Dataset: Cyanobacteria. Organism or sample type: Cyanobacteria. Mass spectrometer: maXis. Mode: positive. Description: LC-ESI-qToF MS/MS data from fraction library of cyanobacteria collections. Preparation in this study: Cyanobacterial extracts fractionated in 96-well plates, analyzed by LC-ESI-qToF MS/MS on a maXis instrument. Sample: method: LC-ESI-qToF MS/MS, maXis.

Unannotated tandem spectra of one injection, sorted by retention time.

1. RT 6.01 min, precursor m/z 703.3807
153.0742	5
156.0384	6
158.9632	7
214.0933	6
221.0772	7
227.1282	5
243.0967	8
305.0999	4
307.8314	5
317.2076	5
341.2050	5
357.1526	5
357.2101	5
361.2357	40
362.2399	20
363.2679	5
364.1827	5
364.9237	5
365.1342	100
366.1369	21
368.1549	5
375.2650	5
382.1823	5
383.2180	6
396.2541	4
412.1384	6
419.1783	5
701.3913	7

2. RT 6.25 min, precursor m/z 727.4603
133.9861	4
181.1044	3
221.0450	4
223.1330	3
258.1100	5
275.1564	3
279.0724	3
281.1142	4
295.1501	3
302.2218	4
336.2548	4
337.1129	12
349.1903	3
358.1581	4
361.2513	7
362.2564	3
363.2534	4
365.1334	4
371.1554	4
391.2078	4
414.0929	3
418.9997	4
455.1624	7
459.1241	3
479.2770	4
493.2946	4
501.0561	4
508.1152	4
511.1704	4
566.3495	5
605.2874	5
633.1835	4
723.4178	3
725.3325	4
725.4105	4
727.4571	100

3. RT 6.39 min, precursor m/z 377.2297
108.0502	7
122.0609	6
137.0558	6
139.0035	6
143.0759	7
149.0699	8
155.0041	8
165.0861	6
177.1327	6
179.1356	6
180.1172	7
181.1015	6
187.0311	6
209.1251	9
226.9483	7
231.1138	6
233.0847	6
233.1151	7
234.1575	7
261.0533	12
263.1618	100
264.1669	24
265.1800	8
267.8400	9
279.2331	6
281.1719	17
287.2064	7
288.1178	6
297.1602	9
319.1873	9
338.2609	6
339.2756	6
355.1508	6
375.2144	6
375.2485	31
377.2288	56

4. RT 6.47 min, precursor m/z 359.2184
131.0464	6
151.0357	37
152.0368	6
175.1410	8
188.1046	6
190.0998	7
193.0794	7
205.0811	7
211.0671	8
215.1765	6
217.0808	22
219.1696	7
220.9328	6
221.0416	9
226.9482	7
227.1221	9
229.0797	22
233.1169	12
248.1200	6
255.1698	7
273.8797	10
276.0909	9
283.2031	8
284.0243	6
285.2162	7
316.1839	9
319.2098	7
321.1970	7
327.0590	7
335.1915	12
337.0867	7
341.2012	15
342.2123	13
357.2351	9
357.3706	7
359.2204	100

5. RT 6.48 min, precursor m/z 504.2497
170.8116	36
171.0849	43
179.0289	31
180.1063	44
198.1408	37
201.0200	33
211.0667	29
229.0729	38
313.1055	39
318.2220	40
336.1920	36
359.2148	24
392.8778	41
398.0070	30
402.2588	34
408.2967	37
417.1906	39
421.2225	30
424.9596	30
443.1573	29
449.1942	30
460.1584	25
480.2351	36
485.3497	30
486.3385	43
502.2586	30
502.3076	29
502.3701	30
504.2444	100

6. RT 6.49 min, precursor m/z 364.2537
75.0048	18
80.0154	15
120.8831	16
125.1276	17
145.0972	15
161.0630	19
165.1195	20
191.9845	21
215.0557	16
240.9933	15
255.0304	16
255.2116	19
258.1611	19
260.9024	23
270.1023	17
274.0186	17
275.1894	21
276.2039	17
277.1507	15
287.3416	24
288.3141	17
294.8868	18
295.1637	15
297.3046	21
301.2147	19
302.2252	21
321.2053	33
335.9263	18
346.1880	19
349.6851	17
353.2109	25
360.1797	18
361.2343	17
362.0708	18
362.1730	22
364.2523	100

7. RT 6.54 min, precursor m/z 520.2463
176.1435	8
229.0520	7
229.0810	11
229.1424	8
235.1280	6
274.9580	8
279.1985	9
302.8758	7
307.2243	8
323.2158	9
342.2184	7
353.1732	7
379.1615	8
385.1257	8
416.8429	7
431.2646	7
477.2309	10
517.3756	9
518.1592	8
518.1909	7
518.3847	5
520.2440	100

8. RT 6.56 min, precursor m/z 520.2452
167.0791	2
198.0992	1
205.9888	1
211.0613	1
235.1283	1
244.1084	2
249.0462	2
249.1090	2
288.0911	1
301.1881	2
307.2141	2
319.0433	1
319.2068	1
332.9418	1
340.1307	2
349.2870	1
363.2419	1
364.2174	1
373.2480	1
384.1932	1
386.0367	1
393.3521	2
394.0906	1
403.4899	1
409.2230	1
432.2410	3
434.2045	1
441.2208	3
442.2747	1
444.7602	2
464.7575	1
471.1293	1
479.2116	2
517.3712	2
518.3680	1
520.2440	100

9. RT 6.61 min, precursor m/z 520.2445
279.1288	1
441.2667	1
460.2144	1
475.3243	1
517.2251	1
517.3740	1
518.3712	1
520.2440	100

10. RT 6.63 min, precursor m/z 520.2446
105.0325	1
164.0699	1
181.0505	1
220.1933	1
235.1308	1
312.1907	1
426.0519	1
516.6696	1
517.3649	2
518.3773	1
518.5713	1
520.2441	100

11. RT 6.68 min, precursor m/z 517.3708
116.9635	25
129.0223	16
141.9902	16
226.9544	17
227.0956	16
235.1252	15
251.2149	17
268.9130	18
276.9685	16
279.1954	18
335.2519	15
354.2104	17
371.1746	16
379.1464	14
441.2959	14
447.1454	10
458.9450	15
459.2520	14
460.2207	17
471.1121	15
498.4844	18
512.4086	14
515.3547	16
517.3685	100

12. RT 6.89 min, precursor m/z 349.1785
133.0137	8
133.1009	9
135.8659	9
147.1134	7
163.1438	7
193.1033	9
199.0054	8
205.1246	8
220.9507	8
221.1148	12
222.1119	8
239.1897	10
249.1425	7
257.1585	7
260.1448	9
261.1465	24
265.0211	8
270.3180	9
271.1243	8
272.1838	8
285.0258	8
289.2176	15
290.3560	8
300.1707	8
301.1812	16
302.1739	8
304.2567	8
305.1774	8
309.8997	8
315.2268	8
331.1256	7
331.2319	7
339.1924	7
347.1522	7
347.2232	30
349.1773	100

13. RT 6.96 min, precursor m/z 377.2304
123.0835	3
127.0789	4
174.9993	3
194.1236	3
195.1190	3
218.2137	3
221.0393	3
223.1339	7
239.1126	3
247.1593	2
249.1429	3
250.1470	2
257.1295	2
261.1503	3
268.0524	3
279.1541	10
279.1858	3
289.1091	3
289.1836	4
291.1669	3
295.1914	3
307.2216	3
308.2339	3
309.2102	2
315.2054	2
327.9316	3
335.1429	2
339.1591	3
375.2235	3
375.2535	4
377.2303	100

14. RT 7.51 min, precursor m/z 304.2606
135.0503	48
189.1602	74
244.2233	68
253.2157	100
285.2337	55
302.1250	51
302.1760	51
302.2046	55
304.2614	78

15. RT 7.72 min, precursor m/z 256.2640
93.0724	4
95.0838	4
107.0866	4
109.0687	5
109.9414	4
123.1212	5
130.9627	6
133.0923	5
137.9548	4
151.0476	4
155.1750	4
184.9713	4
186.0230	4
187.0641	4
188.0917	4
190.1688	7
197.0198	5
199.1683	4
210.0827	4
213.1777	4
214.9172	4
218.8376	5
223.2019	4
237.0860	4
247.1282	4
256.2646	100

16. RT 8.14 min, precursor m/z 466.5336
135.0546	5
145.0682	6
158.9732	5
175.1437	4
187.0607	4
226.9452	4
239.1950	4
259.9288	5
287.9487	4
289.9210	4
313.1795	5
319.0677	4
321.7966	4
330.9252	4
331.1026	5
351.2419	4
357.1562	4
359.4279	4
362.2179	5
365.1442	5
370.2159	4
371.2314	4
389.1667	4
400.9547	4
406.9106	4
422.8290	4
437.1407	4
440.8729	4
444.9105	5
451.3101	4
463.2844	3
463.7891	5
464.0876	4
464.3192	4
466.5330	100

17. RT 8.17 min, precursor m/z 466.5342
140.9555	5
143.9724	5
149.0285	6
224.0671	5
243.3002	6
251.0947	5
262.9312	8
266.0060	6
280.1935	6
293.8142	6
346.8173	5
353.2740	7
359.1148	7
412.2717	5
421.3284	5
425.1978	7
442.2070	5
448.3217	5
463.3196	4
464.1959	7
464.3064	6
466.5359	100

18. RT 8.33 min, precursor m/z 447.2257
93.0684	6
145.0613	8
146.0747	6
153.0992	8
171.0385	8
199.1653	7
212.0892	15
226.9458	9
244.9364	8
279.1890	8
292.0810	6
311.1373	8
320.2641	7
325.8840	7
340.2448	8
355.1627	9
357.1158	8
369.1913	8
399.2121	7
416.1369	9
418.2510	29
418.3050	7
419.2502	8
422.6746	9
443.3347	8
447.2274	100

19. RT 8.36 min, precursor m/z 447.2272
155.0110	4
157.0969	3
169.0580	3
171.0386	3
176.1105	3
226.9604	3
228.9768	5
241.1137	4
263.1413	4
279.1871	8
310.9368	4
313.3137	4
349.1641	4
352.1904	3
358.1089	4
365.1560	4
366.2445	3
401.8403	4
407.2604	4
410.3307	3
418.2506	25
419.2574	5
424.1974	3
429.3450	3
444.2983	3
444.4074	3
445.2820	5
445.3855	3
447.2270	100

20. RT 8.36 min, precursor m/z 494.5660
115.9668	9
177.1116	10
224.9023	7
226.9515	21
242.2833	11
264.1237	7
270.3187	8
288.9302	16
367.3194	7
408.8524	7
410.1614	7
415.2517	11
423.2552	9
425.1120	6
461.3183	7
475.4168	7
494.5633	100

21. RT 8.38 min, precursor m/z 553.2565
135.0385	9
226.9542	15
290.9285	11
291.2000	9
294.9342	7
302.0448	8
363.8067	9
419.1783	8
420.2015	7
437.9651	7
475.2978	7
510.9940	7
524.2701	7
540.3362	7
549.6052	7
551.3521	5
553.2563	100

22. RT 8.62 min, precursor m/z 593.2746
134.9969	4
141.9759	4
158.9608	5
204.0622	5
254.1411	5
283.0259	4
293.2109	5
307.1441	4
307.2207	12
308.9781	5
315.7244	4
358.6627	5
370.8561	4
431.1903	9
432.2282	4
447.2285	5
454.8521	5
461.2371	8
484.5457	6
489.2931	6
492.2532	9
497.2849	4
505.2107	7
519.2290	4
533.0381	5
533.2557	19
534.2609	7
557.5098	5
561.2426	8
563.8624	4
564.2146	5
565.2719	5
589.9323	5
591.4027	4
591.7609	4
593.2746	100

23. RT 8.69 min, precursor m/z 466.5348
172.0733	3
185.1225	3
226.9558	2
240.1537	4
243.2851	3
247.8197	3
262.9252	6
270.3150	3
296.9205	3
307.1619	3
321.2090	2
330.8933	3
352.1197	3
365.1373	3
387.2617	3
394.2922	3
395.3520	3
428.1461	3
429.0320	3
446.7562	4
449.8492	3
463.2839	2
463.7885	3
466.5334	100

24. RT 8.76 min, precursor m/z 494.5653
123.1165	4
133.0593	4
192.9453	6
216.8690	4
220.1109	6
226.9527	14
237.0027	5
255.7365	5
270.3345	5
276.1476	5
288.9333	4
295.9712	4
310.8176	4
331.2191	4
331.3169	6
356.9161	4
356.9537	5
362.9233	6
385.1846	4
385.2237	5
402.1757	5
414.2953	5
415.1749	4
424.9004	5
434.1879	4
442.8232	5
453.4740	7
463.2635	6
467.1117	5
471.3625	6
473.3047	4
474.3748	4
492.1470	5
492.5375	10
492.9277	4
494.5654	100

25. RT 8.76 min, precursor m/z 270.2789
135.0017	8
140.9794	7
158.9659	8
184.8897	8
211.0844	10
245.1200	8
268.2639	7
270.2794	100

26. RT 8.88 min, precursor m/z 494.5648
199.0219	5
220.1493	6
220.9476	4
226.9474	4
240.2678	6
245.0453	5
269.2787	5
270.3150	5
271.3205	7
287.9965	5
288.9226	4
355.8717	6
356.9222	5
366.9726	5
406.1770	5
421.8113	6
424.8908	5
433.9931	6
493.0515	5
494.5657	100

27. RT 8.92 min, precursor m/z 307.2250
107.0823	2
121.1086	2
124.1256	3
133.0961	2
134.9485	3
151.0131	3
156.8950	2
166.9223	3
202.9013	2
220.9415	3
226.9547	2
230.1168	2
235.9683	3
239.7591	3
240.1599	3
243.2230	2
248.8201	3
259.2047	2
263.1964	3
267.1600	2
269.1513	3
275.2026	2
281.2444	3
290.8916	2
301.3229	2
304.9822	3
305.1074	2
305.1581	27
307.2258	100

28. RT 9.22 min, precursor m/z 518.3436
110.0266	49
133.0821	54
159.9685	57
166.0643	60
184.8894	61
188.1102	86
207.1327	56
227.1912	53
235.1339	56
304.6933	50
328.9623	54
381.2918	51
457.3297	58
488.7206	56
515.4487	49
515.8555	54
516.2398	62
516.3453	100

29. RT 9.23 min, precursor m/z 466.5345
90.9759	2
239.0877	2
242.2815	2
243.1267	2
243.2845	2
266.8770	2
296.8655	2
322.0507	2
330.9113	2
375.2231	2
387.1010	2
403.3460	2
431.8272	2
434.2625	2
442.1491	2
462.3065	2
462.9786	2
463.3022	3
463.4626	2
464.2085	2
464.2977	2
466.5349	100

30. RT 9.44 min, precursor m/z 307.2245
174.1471	3
187.0800	4
193.0117	3
198.1664	3
216.8983	3
232.8905	3
237.1467	3
243.2106	4
261.8871	3
291.2072	3
293.0305	3
305.1142	4
305.1609	18
305.2044	2
305.3157	4
307.2240	100

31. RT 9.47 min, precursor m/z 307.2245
133.0247	2
137.1280	3
162.9984	2
188.8124	2
201.8591	2
228.1462	2
245.2319	3
261.1658	2
262.1896	3
268.9714	3
273.1360	2
305.0860	2
305.1567	12
307.2255	100

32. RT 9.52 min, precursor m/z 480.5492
226.9485	6
228.2696	10
251.1233	7
254.2935	6
254.9381	8
256.3000	6
276.9319	6
277.1505	6
347.8971	7
353.3081	8
362.3509	8
365.1941	9
371.1462	8
381.4477	9
385.2235	8
417.4366	11
435.3538	8
446.7812	9
453.3297	7
462.3534	7
477.9985	6
478.3125	7
480.5504	100

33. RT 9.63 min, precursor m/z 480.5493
105.0652	4
129.8373	4
200.9481	3
220.9382	5
225.0007	5
226.9446	3
239.1552	5
255.3067	4
257.2988	4
269.1249	4
273.1459	4
277.9096	5
284.3499	4
293.1736	5
297.9258	4
340.9236	4
342.6525	4
349.6587	4
420.8141	4
423.3205	4
424.6523	6
424.9395	5
441.3152	4
442.2449	4
449.2705	4
449.3718	4
477.2917	3
478.3248	4
480.5473	100

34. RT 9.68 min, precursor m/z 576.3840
133.0844	7
141.1257	7
215.9991	9
226.9498	27
270.3243	8
279.1518	7
282.0957	7
282.3096	8
289.1388	8
291.2000	8
305.1694	7
362.9232	10
396.8229	8
421.8474	7
441.3202	9
442.8745	9
447.4161	7
461.8010	8
471.3359	7
504.8312	8
538.3627	12
565.8729	7
573.3419	9
573.4067	10
573.5959	7
573.8348	7
573.9173	8
574.3999	7
574.4834	8
574.5502	7
574.6074	9
576.3841	100

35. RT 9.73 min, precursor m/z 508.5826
226.9418	6
231.1050	9
260.1154	8
280.3172	7
288.9260	7
306.8932	7
307.9051	6
308.8907	7
331.1683	6
358.9493	6
371.1555	5
372.3103	6
374.8790	7
438.2448	7
439.1516	6
504.8140	6
505.3943	7
506.5729	7
508.5790	100

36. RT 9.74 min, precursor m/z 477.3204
192.9066	63
226.9485	45
272.9422	47
286.8694	42
306.9873	46
307.8038	47
312.0679	54
340.9716	48
417.3147	53
448.4445	48
474.4595	48
475.2767	40
475.3350	81
475.4565	35
475.4980	38
477.3172	100

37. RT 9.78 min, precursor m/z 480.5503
228.2731	3
229.2726	3
242.2869	3
256.2910	2
267.1052	4
270.3187	7
271.0751	4
313.2722	3
406.3341	3
417.4456	3
429.3501	4
441.3074	6
445.2648	4
478.5299	5
478.9119	5
480.5509	100

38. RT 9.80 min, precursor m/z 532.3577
157.0847	11
158.9626	8
177.1596	8
179.0720	6
188.1052	10
220.9476	7
227.9634	8
243.1457	8
249.1438	8
289.1632	9
302.2152	6
311.1971	8
329.2364	7
362.9313	8
394.8855	7
408.7928	9
464.8610	7
465.2158	15
469.8045	7
496.3409	6
521.3624	7
521.8606	14
522.3746	6
529.3054	7
529.3764	22
529.8870	10
530.8480	9
532.3575	100

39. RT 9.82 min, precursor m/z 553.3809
108.0361	5
121.1044	4
134.9996	5
158.9637	4
159.1134	5
166.0854	5
173.1509	5
176.1546	4
211.1514	4
236.1645	4
242.7581	5
256.2115	5
269.2237	4
277.2341	5
279.2093	5
282.3207	4
283.2411	4
323.2740	4
340.3627	5
349.2803	5
352.8527	4
411.2313	5
420.8889	9
421.8857	6
471.9860	4
491.1540	5
506.4173	4
518.3375	4
523.8347	4
531.9695	5
543.3880	5
550.5358	4
551.3503	15
551.6331	4
551.8632	4
553.3809	100

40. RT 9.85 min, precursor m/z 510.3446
210.1085	7
226.9503	8
260.8996	6
275.8042	7
291.7242	8
303.8957	6
306.9016	8
308.9018	6
314.8412	5
316.8188	7
318.7843	7
329.2512	8
373.2024	6
374.8806	7
398.2388	5
401.0635	7
402.2921	8
410.4888	7
423.8049	6
430.7450	6
449.8034	5
453.8029	10
481.3058	8
492.5631	7
493.3527	9
507.3339	13
507.8602	7
508.2938	5
508.3761	7
508.4492	7
508.5813	100
508.8025	6
510.3461	62
